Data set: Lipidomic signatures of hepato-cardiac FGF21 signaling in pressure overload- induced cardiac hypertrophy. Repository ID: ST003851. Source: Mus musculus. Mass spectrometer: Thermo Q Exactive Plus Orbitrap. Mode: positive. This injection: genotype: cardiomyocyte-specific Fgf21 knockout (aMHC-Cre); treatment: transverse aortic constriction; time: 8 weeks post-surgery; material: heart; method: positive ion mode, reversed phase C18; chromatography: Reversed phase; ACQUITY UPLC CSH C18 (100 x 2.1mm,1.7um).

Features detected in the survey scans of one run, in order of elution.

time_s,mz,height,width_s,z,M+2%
1125,263.1392,7.4e5,20,-,-
1125,307.2322,6.7e5,13,-,-
1127,213.1680,9.5e5,206,-,-
1127,202.1804,7.4e5,18,-,-
1129,705.5201,9.8e5,360,-,-
1129,529.3681,8.9e5,60,-,-
1129,187.1233,8.7e5,191,-,-
1131,163.0868,9.4e5,179,-,-
1131,338.3418,8.9e5,83,-,-
1132,188.1647,8.9e5,184,-,-
1136,310.2240,9.8e5,166,-,-
1136,213.1236,9.7e5,343,-,-
1162,193.0975,4.3e5,34,-,-
1172,304.2022,3.5e5,17,-,-
1176,282.1925,3.5e5,17,-,-
1177,309.2173,3.7e5,11,-,-
1181,230.1865,3.5e5,21,-,-
1185,151.1121,3.9e5,11,-,-
